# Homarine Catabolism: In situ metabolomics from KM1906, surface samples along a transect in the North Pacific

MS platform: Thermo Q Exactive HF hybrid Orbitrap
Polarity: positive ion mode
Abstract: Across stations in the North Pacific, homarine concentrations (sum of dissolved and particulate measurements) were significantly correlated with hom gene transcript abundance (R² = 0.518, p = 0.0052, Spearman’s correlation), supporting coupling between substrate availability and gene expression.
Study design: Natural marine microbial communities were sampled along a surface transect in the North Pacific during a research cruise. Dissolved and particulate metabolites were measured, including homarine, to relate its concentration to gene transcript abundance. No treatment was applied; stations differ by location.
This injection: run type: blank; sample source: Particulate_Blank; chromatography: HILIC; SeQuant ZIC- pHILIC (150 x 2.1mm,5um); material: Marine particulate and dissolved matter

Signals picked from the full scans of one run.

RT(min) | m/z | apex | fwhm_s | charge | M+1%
8.79 | 210.907 | 3.4e4 | 46 | - | -
8.79 | 214.943 | 3.2e4 | 47 | - | -
8.83 | 241.954 | 4.7e4 | 49 | - | -
8.84 | 196.933 | 5.5e4 | 53 | - | -
8.86 | 146.081 | 5.5e4 | 24 | - | -
8.86 | 142.080 | 4.5e4 | 13 | - | -
8.86 | 760.013 | 4.4e4 | 32 | - | -
8.86 | 145.001 | 2.8e4 | 20 | - | -
8.87 | 117.991 | 3.2e4 | 26 | - | -
8.89 | 220.993 | 3.6e4 | 30 | - | -
8.89 | 200.928 | 3.2e4 | 40 | - | -
8.92 | 198.124 | 1.1e5 | 15 | - | -
8.95 | 704.014 | 4.0e4 | 30 | - | -
8.95 | 95.546 | 3.6e4 | 18 | - | -
8.95 | 189.087 | 3.5e4 | 8 | - | -
8.95 | 154.134 | 3.3e4 | 17 | - | -
8.96 | 543.007 | 9.0e4 | 26 | - | -
8.96 | 758.016 | 5.0e4 | 37 | - | -
8.96 | 380.003 | 4.4e4 | 32 | - | -
8.96 | 176.092 | 2.8e4 | 13 | - | -
8.98 | 383.998 | 1.1e5 | 35 | - | -
8.98 | 219.048 | 3.3e4 | 102 | - | -
9.01 | 222.991 | 5.4e4 | 33 | - | -
9.01 | 224.128 | 5.0e4 | 16 | - | -
9.01 | 91.543 | 2.9e4 | 28 | - | -
9.02 | 488.007 | 7.7e4 | 29 | - | -
9.02 | 195.122 | 3.1e4 | 17 | - | -
9.04 | 492.001 | 6.8e4 | 35 | - | -
9.04 | 541.010 | 5.9e4 | 32 | - | -
9.04 | 229.073 | 3.7e4 | 96 | - | -
9.04 | 706.011 | 3.4e4 | 30 | - | -
9.04 | 572.038 | 3.4e4 | 18 | - | -
9.04 | 203.044 | 3.3e4 | 27 | - | -
9.04 | 227.934 | 3.2e4 | 31 | - | -
9.05 | 112.062 | 1.6e5 | 13 | - | -
9.05 | 736.041 | 7.0e4 | 12 | - | -
9.05 | 178.108 | 6.7e4 | 30 | - | -
9.05 | 765.006 | 6.1e4 | 34 | - | -
9.05 | 437.001 | 5.4e4 | 38 | - | -
9.05 | 547.002 | 4.6e4 | 33 | - | -
9.05 | 120.056 | 3.9e4 | 17 | - | -
9.07 | 185.031 | 3.4e4 | 37 | - | -
9.07 | 110.072 | 3.4e4 | 42 | - | -
9.08 | 382.000 | 1.1e5 | 34 | - | -
9.08 | 575.034 | 8.9e4 | 20 | - | -
9.08 | 60.058 | 8.6e4 | 65 | - | -
9.08 | 156.085 | 8.0e4 | 14 | - | -
9.08 | 95.050 | 7.4e4 | 19 | - | -
9.08 | 576.033 | 6.9e4 | 25 | - | -
9.08 | 385.995 | 5.2e4 | 37 | - | -
9.08 | 702.017 | 3.5e4 | 23 | - | -
9.08 | 438.998 | 3.3e4 | 29 | - | -
9.08 | 123.056 | 3.0e4 | 9 | - | -
9.08 | 202.144 | 2.9e4 | 11 | - | -
9.08 | 224.988 | 2.9e4 | 30 | - | -
9.10 | 207.018 | 3.2e4 | 16 | - | -
9.11 | 490.004 | 9.2e4 | 37 | - | -
9.11 | 391.961 | 5.8e4 | 39 | - | -
9.11 | 252.904 | 3.0e4 | 12 | - | -
9.13 | 545.005 | 8.5e4 | 33 | - | -
9.13 | 751.026 | 5.0e4 | 40 | - | -
9.13 | 435.004 | 3.9e4 | 35 | - | -
9.13 | 275.091 | 3.3e4 | 36 | - | -
9.13 | 118.075 | 3.3e4 | 8 | - | -
9.13 | 596.010 | 3.2e4 | 10 | - | -
9.14 | 121.102 | 1.9e5 | 15 | - | -
9.14 | 121.040 | 1.1e5 | 18 | - | -
9.14 | 573.037 | 7.0e4 | 35 | - | -
9.14 | 737.040 | 6.6e4 | 37 | 1 | 70
9.14 | 99.532 | 4.2e4 | 30 | - | -
9.14 | 328.997 | 4.1e4 | 38 | - | -
9.14 | 366.051 | 3.4e4 | 16 | - | -
9.16 | 493.999 | 3.4e4 | 32 | - | -
9.16 | 146.118 | 3.4e4 | 14 | - | -
9.16 | 526.558 | 3.3e4 | 8 | - | -
9.16 | 188.968 | 3.0e4 | 18 | - | -
9.18 | 93.045 | 5.8e4 | 17 | - | -
9.18 | 440.529 | 2.8e4 | 11 | - | -
9.19 | 97.017 | 5.2e4 | 48 | - | -
9.19 | 158.118 | 4.2e4 | 20 | - | -
9.19 | 101.108 | 4.2e4 | 38 | - | -
9.19 | 157.097 | 3.1e4 | 12 | - | -
9.21 | 76.104 | 9.2e4 | 11 | - | -
9.21 | 114.055 | 7.0e4 | 17 | - | -
9.21 | 659.065 | 3.2e4 | 10 | - | -
9.22 | 574.036 | 8.8e4 | 33 | - | -
9.22 | 734.044 | 7.4e4 | 22 | - | -
9.22 | 157.042 | 4.6e4 | 11 | - | -
9.22 | 77.039 | 4.2e4 | 29 | - | -
9.22 | 132.066 | 4.2e4 | 21 | - | -
9.22 | 284.099 | 3.7e4 | 11 | - | -
9.25 | 103.051 | 9.8e4 | 32 | - | -
9.27 | 152.057 | 4.3e4 | 17 | - | -
9.27 | 155.154 | 3.5e4 | 9 | - | -
9.27 | 293.931 | 2.9e4 | 8 | - | -
9.28 | 735.043 | 7.0e4 | 31 | - | -
9.28 | 216.095 | 5.2e4 | 36 | - | -
9.28 | 220.133 | 4.4e4 | 32 | - | -
9.30 | 178.123 | 3.7e4 | 12 | - | -
9.30 | 172.153 | 3.6e4 | 19 | - | -
9.30 | 91.543 | 3.2e4 | 9 | - | -
9.31 | 733.046 | 4.3e4 | 29 | - | -
9.31 | 289.084 | 3.9e4 | 14 | - | -
9.33 | 204.054 | 4.1e4 | 62 | - | -
9.34 | 577.031 | 6.2e4 | 22 | - | -
9.34 | 312.987 | 5.3e4 | 34 | - | -
9.34 | 142.004 | 3.8e4 | 42 | - | -
9.34 | 95.546 | 3.3e4 | 9 | - | -
9.34 | 143.068 | 2.9e4 | 7 | - | -
9.34 | 244.118 | 2.8e4 | 18 | - | -
9.36 | 313.983 | 1.6e5 | 59 | - | -
9.36 | 152.071 | 4.0e4 | 17 | - | -
9.36 | 171.994 | 3.2e4 | 27 | - | -
9.36 | 506.011 | 3.1e4 | 10 | - | -
9.37 | 93.022 | 7.5e4 | 30 | - | -
9.37 | 98.985 | 3.2e4 | 19 | - | -
9.37 | 181.123 | 2.8e4 | 11 | - | -
9.39 | 581.557 | 3.1e4 | 20 | - | -
9.39 | 236.074 | 3.0e4 | 23 | - | -
9.40 | 219.048 | 4.5e4 | 13 | - | -
9.40 | 95.019 | 3.5e4 | 54 | - | -
9.42 | 171.138 | 3.4e4 | 12 | - | -
9.42 | 314.983 | 3.3e4 | 26 | - | -
9.42 | 109.102 | 2.9e4 | 17 | - | -
9.45 | 144.102 | 1.2e5 | 15 | - | -
9.45 | 104.107 | 3.5e4 | 22 | - | -
9.45 | 128.983 | 3.2e4 | 27 | - | -
9.45 | 663.059 | 3.1e4 | 7 | - | -
9.46 | 741.567 | 4.5e4 | 7 | - | -
9.46 | 185.031 | 3.5e4 | 8 | - | -
9.46 | 159.149 | 3.3e4 | 5 | - | -
9.46 | 607.561 | 3.1e4 | 4 | - | -
9.46 | 173.992 | 3.1e4 | 8 | - | -
9.46 | 125.108 | 3.1e4 | 4 | - | -
9.46 | 112.076 | 2.9e4 | 23 | - | -
9.48 | 213.094 | 3.5e4 | 13 | - | -
9.48 | 343.154 | 3.4e4 | 12 | - | -
9.48 | 668.051 | 2.8e4 | 7 | - | -
9.49 | 195.088 | 4.8e4 | 70 | - | -
9.49 | 159.936 | 2.9e4 | 23 | - | -
9.49 | 871.077 | 2.8e4 | 9 | - | -
9.51 | 293.931 | 2.9e4 | 9 | - | -
9.52 | 367.497 | 4.5e4 | 14 | - | -
9.55 | 874.074 | 3.5e4 | 10 | - | -
9.57 | 345.003 | 4.9e4 | 37 | - | -
9.57 | 99.532 | 4.9e4 | 25 | - | -
9.57 | 270.148 | 3.6e4 | 6 | - | -
9.58 | 469.560 | 4.2e4 | 15 | - | -
9.58 | 136.076 | 4.2e4 | 25 | - | -
9.58 | 125.108 | 2.8e4 | 5 | - | -
9.60 | 117.991 | 3.6e4 | 29 | - | -
9.60 | 91.543 | 2.9e4 | 5 | - | -
9.61 | 144.079 | 4.9e4 | 10 | - | -
9.61 | 64.017 | 3.7e4 | 35 | - | -
9.63 | 217.107 | 5.8e4 | 9 | - | -
9.63 | 166.086 | 4.5e4 | 10 | - | -
9.63 | 368.426 | 3.9e4 | 11 | - | -
9.63 | 724.013 | 3.9e4 | 34 | - | -
9.63 | 221.957 | 3.6e4 | 6 | - | -
9.63 | 188.969 | 2.9e4 | 5 | - | -
9.64 | 199.181 | 4.5e4 | 43 | - | -
9.64 | 346.039 | 3.0e4 | 23 | - | -
9.66 | 720.019 | 1.4e5 | 71 | - | -
9.66 | 97.077 | 1.1e5 | 19 | - | -
9.66 | 245.096 | 6.6e4 | 24 | - | -
9.67 | 182.081 | 8.5e4 | 24 | - | -
9.67 | 714.030 | 7.3e4 | 30 | - | -
9.67 | 523.562 | 5.6e4 | 14 | - | -
9.67 | 229.072 | 3.2e4 | 12 | - | -
9.67 | 91.042 | 3.0e4 | 5 | - | -
9.69 | 722.017 | 1.1e5 | 48 | - | -
9.69 | 496.060 | 4.0e4 | 11 | - | -
9.70 | 250.907 | 4.4e4 | 37 | - | -
9.70 | 236.074 | 3.2e4 | 5 | - | -
9.70 | 217.963 | 3.0e4 | 11 | - | -
9.72 | 95.049 | 7.3e4 | 9 | - | -
9.72 | 475.552 | 4.2e4 | 22 | - | -
9.72 | 200.044 | 4.2e4 | 75 | - | -
9.74 | 194.070 | 4.0e4 | 15 | - | -
9.74 | 506.010 | 3.4e4 | 8 | - | -
9.75 | 112.062 | 7.2e4 | 9 | - | -
9.77 | 716.025 | 1.4e5 | 112 | - | -
9.77 | 170.027 | 4.1e4 | 15 | - | -
9.77 | 256.264 | 3.4e4 | 14 | - | -
9.78 | 399.042 | 4.5e4 | 15 | - | -
9.78 | 142.004 | 4.2e4 | 19 | - | -
9.78 | 309.552 | 3.7e4 | 10 | - | -
9.80 | 230.248 | 3.5e4 | 8 | - | -
9.81 | 341.008 | 3.1e4 | 7 | - | -
9.83 | 94.546 | 1.9e5 | 11 | - | -
9.83 | 343.006 | 6.7e4 | 80 | - | -
9.83 | 309.041 | 4.3e4 | 6 | - | -
9.83 | 419.053 | 4.2e4 | 14 | - | -
9.83 | 91.042 | 3.8e4 | 5 | - | -
9.84 | 136.051 | 1.3e5 | 7 | - | -
9.84 | 821.069 | 5.5e4 | 16 | - | -
9.84 | 157.939 | 3.6e4 | 7 | - | -
9.86 | 556.555 | 5.7e4 | 27 | - | -
9.87 | 137.043 | 1.5e5 | 20 | - | -
9.87 | 284.134 | 1.4e5 | 20 | - | -
